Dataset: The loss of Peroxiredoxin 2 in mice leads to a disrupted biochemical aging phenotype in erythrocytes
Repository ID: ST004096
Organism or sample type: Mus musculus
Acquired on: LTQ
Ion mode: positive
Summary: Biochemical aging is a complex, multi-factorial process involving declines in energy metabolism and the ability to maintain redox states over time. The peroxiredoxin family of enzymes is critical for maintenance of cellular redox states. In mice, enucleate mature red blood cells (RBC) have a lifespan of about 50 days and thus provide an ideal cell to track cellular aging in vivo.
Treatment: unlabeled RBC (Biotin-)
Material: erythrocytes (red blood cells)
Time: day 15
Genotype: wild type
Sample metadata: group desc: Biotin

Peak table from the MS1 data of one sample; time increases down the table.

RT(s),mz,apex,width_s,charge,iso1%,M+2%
333,315.3,3.9e4,3,-,-,-
333,855.4,3.4e4,2,-,-,-
333,612.2,3.3e4,3,-,-,-
333,824.5,3.2e4,3,-,-,-
333,467.2,3.2e4,5,-,-,-
333,572.4,3.1e4,2,-,-,-
333,574.3,2.7e4,4,-,-,-
333,379.5,2.6e4,4,-,-,-
333,755.6,2.4e4,3,-,-,-
333,752.3,2.4e4,2,-,-,-
333,613.3,2.3e4,8,-,-,-
333,561.4,2.2e4,5,-,-,-
333,600.3,2.2e4,4,-,-,-
333,918.1,2.1e4,3,-,-,-
333,866.5,2.1e4,6,-,-,-
333,860.6,2.1e4,3,-,-,-
333,748.5,2.1e4,3,-,-,-
333,644.4,2.0e4,6,-,-,-
333,590.3,1.9e4,4,-,-,-
333,906.4,1.9e4,4,-,-,-
333,599.2,1.8e4,4,-,-,-
333,788.3,1.8e4,4,-,-,-
333,614.2,1.8e4,6,-,-,-
333,647.4,1.7e4,6,-,-,-
333,211.2,1.6e4,8,-,-,-
333,179.1,1.3e4,10,-,-,-
333,889.4,1.3e4,2,-,-,-
333,693.3,1.3e4,9,-,-,-
333,844.5,6.2e4,2,1,41,-
333,846.6,5.6e4,2,1,70,-
333,792.5,5.6e4,2,1,60,-
333,378.4,5.2e4,3,-,-,-
333,804.5,4.9e4,2,1,37,-
333,390.4,4.5e4,3,-,-,-
333,796.5,4.1e4,2,-,-,-
333,819.6,4.0e4,2,-,-,-
333,798.5,3.5e4,3,1,50,-
333,408.4,3.4e4,6,-,-,-
333,638.2,3.1e4,5,-,-,-
333,690.5,3.1e4,3,-,-,-
333,377.3,2.9e4,4,-,-,-
333,784.5,2.7e4,2,-,-,-
333,716.1,2.5e4,2,-,-,-
333,554.2,2.3e4,3,1,46,-
333,865.5,2.1e4,4,-,-,-
333,577.3,2.1e4,3,-,-,-
333,733.4,1.9e4,2,-,-,-
333,630.5,1.8e4,4,-,-,-
333,652.5,1.5e4,7,-,-,-
333,155.1,1.3e4,9,-,-,-
333,631.4,1.3e4,3,-,-,-
333,249.2,1.1e4,6,-,-,-
333,116.2,9.0e3,8,-,-,-
333,337.2,5.1e4,3,-,-,-
333,424.3,4.9e4,2,-,-,-
333,468.3,4.8e4,3,-,-,-
333,473.4,3.9e4,2,-,-,-
333,586.3,3.8e4,4,1,56,-
333,856.4,3.5e4,3,-,-,-
333,858.1,3.5e4,3,-,-,-
333,398.5,3.2e4,3,-,-,-
333,872.6,3.1e4,2,-,-,-
333,862.8,2.4e4,5,-,-,-
333,184.2,2.2e4,20,-,-,-
333,658.4,2.0e4,2,-,-,-
333,620.5,1.8e4,4,-,-,-
333,849.4,1.8e4,4,-,-,-
333,853.5,1.7e4,2,-,-,-
333,514.4,1.5e4,3,-,-,-
333,655.4,1.5e4,4,-,-,-
333,190.1,1.4e4,8,-,-,-
333,235.3,1.4e4,5,-,-,-
333,927.7,1.1e4,4,-,-,-
333,539.8,1.0e4,4,-,-,-
334,341.3,5.7e4,3,-,-,-
334,339.3,5.0e4,2,-,-,-
334,578.2,4.8e4,3,1,27,-
334,412.8,4.0e4,2,-,-,-
334,820.6,3.7e4,4,-,-,-
334,858.7,2.7e4,3,1,76,-
334,826.5,2.3e4,13,-,-,-
334,861.6,2.2e4,5,-,-,-
334,488.4,2.2e4,4,-,-,-
334,406.3,1.8e4,8,-,-,-
334,220.2,1.6e4,4,-,-,-
334,236.1,1.4e4,2,-,-,-
334,719.1,1.3e4,3,-,-,-
334,328.2,6.2e4,11,-,-,-
334,486.2,4.9e4,2,-,-,-
334,666.5,3.1e4,4,-,-,-
334,870.4,2.7e4,2,-,-,-
334,459.4,2.3e4,4,-,-,-
334,667.6,2.2e4,4,-,-,-
334,275.3,1.6e4,6,-,-,-
334,953.5,1.3e4,3,-,-,-
334,161.0,6.4e4,11,-,-,-
334,871.5,2.6e4,5,-,-,-
335,544.3,4.5e4,2,-,-,-
335,506.2,4.1e4,4,-,-,-
335,271.3,3.2e4,3,-,-,-
335,451.8,2.8e4,4,-,-,-
335,104.2,1.5e4,15,-,-,-
335,345.3,3.1e4,4,-,-,-
335,188.2,1.3e4,13,-,-,-
335,605.7,1.2e4,3,-,-,-
335,194.2,9.2e3,2,-,-,-
335,128.3,8.4e3,2,-,-,-
336,694.5,4.5e4,3,1,49,29
336,556.2,3.9e4,2,1,45,-
336,529.7,2.4e4,2,-,-,-
336,606.3,1.7e4,2,-,-,-
336,231.2,1.4e4,7,-,-,-
336,163.2,1.1e4,3,-,-,-
336,131.2,9.3e3,7,-,-,-
336,844.0,1.7e4,3,-,-,-
336,708.4,3.4e4,7,-,-,-
336,772.6,2.8e4,2,-,-,-
336,494.2,2.6e4,4,-,-,-
336,342.2,2.2e4,2,-,-,-
336,695.2,1.8e4,4,-,-,-
336,100.2,1.2e4,6,-,-,-
336,191.2,1.2e4,4,-,-,-
336,536.3,9.4e3,4,-,-,-
337,767.3,2.1e4,5,-,-,-
337,263.3,1.3e4,4,-,-,-
337,577.3,9.5e3,3,-,-,-
337,127.2,9.2e3,6,-,-,-
337,570.4,1.9e4,2,-,-,-
337,774.6,1.6e4,3,-,-,-
337,715.5,8.0e3,4,-,-,-
338,608.4,2.2e4,3,-,-,-
338,287.2,1.9e4,15,-,-,-
338,259.3,1.8e4,4,-,-,-
338,646.5,1.5e4,4,-,-,-
338,630.1,1.2e4,4,-,-,-
338,914.3,5.7e4,3,-,-,-
338,477.3,5.5e4,2,-,-,-
338,470.3,5.3e4,2,-,-,-
338,526.3,2.7e4,5,-,-,-
338,540.3,2.4e4,4,-,-,-
338,543.3,1.1e4,5,-,-,-
338,672.3,9.3e3,2,-,-,-
338,890.7,4.2e4,2,-,-,-
338,468.2,3.8e4,3,-,-,-
338,512.2,3.7e4,3,-,-,-
338,446.3,2.0e4,12,-,-,-
338,913.3,1.7e4,5,-,-,-
338,158.2,1.5e4,6,-,-,-
338,214.2,1.4e4,5,-,-,-
338,659.2,1.0e4,4,-,-,-
339,434.3,3.8e4,3,-,-,-
339,532.1,3.6e4,4,-,-,-
339,786.1,3.3e4,2,-,-,-
339,717.1,2.7e4,2,-,-,-
339,876.6,2.3e4,3,-,-,-
339,657.7,2.1e4,6,-,-,-
339,338.4,1.9e4,4,-,-,-
339,697.8,1.8e4,5,-,-,-
339,226.1,1.5e4,5,-,-,-
339,260.2,1.4e4,6,-,-,-
339,538.3,1.0e4,4,-,-,-
339,474.2,8.2e3,4,-,-,-
339,663.2,5.0e4,2,-,-,-
339,478.1,3.6e4,8,-,-,-
339,716.0,3.6e4,2,-,-,-
339,737.4,3.5e4,4,1,56,-
339,390.5,3.2e4,6,-,-,-
339,363.2,3.0e4,7,-,-,-
339,877.1,2.9e4,4,-,-,-
339,904.3,1.7e4,3,-,-,-
339,554.4,1.6e4,4,-,-,-
339,928.0,1.5e4,2,-,-,-
339,514.2,1.5e4,1,-,-,-
339,466.3,1.4e4,4,-,-,-
339,628.1,1.3e4,6,-,-,-
339,649.4,1.3e4,3,-,-,-
340,278.3,4.0e4,10,-,-,-
340,700.5,3.9e4,3,-,-,-
340,743.6,3.8e4,2,-,-,-
340,719.6,3.0e4,3,-,-,-
340,327.3,3.0e4,3,-,-,-
340,861.6,2.9e4,6,-,-,-
340,504.4,2.7e4,6,-,-,-
340,487.5,2.5e4,4,-,-,-
340,826.7,2.3e4,8,-,-,-
340,510.4,2.2e4,7,-,-,-
340,380.3,2.1e4,3,-,-,-
340,638.4,2.1e4,5,-,-,-
340,528.1,1.9e4,4,-,-,-
340,660.3,1.7e4,6,-,-,-
340,706.6,1.6e4,4,-,-,-
340,588.7,1.6e4,6,-,-,-
340,509.4,1.5e4,4,-,-,-
340,774.9,1.5e4,4,-,-,-
340,666.5,1.3e4,2,-,-,-
340,849.5,1.3e4,4,-,-,-
340,598.4,1.2e4,4,-,-,-
340,262.2,1.2e4,5,-,-,-
340,261.4,1.1e4,3,-,-,-
340,722.5,6.0e4,3,-,-,-
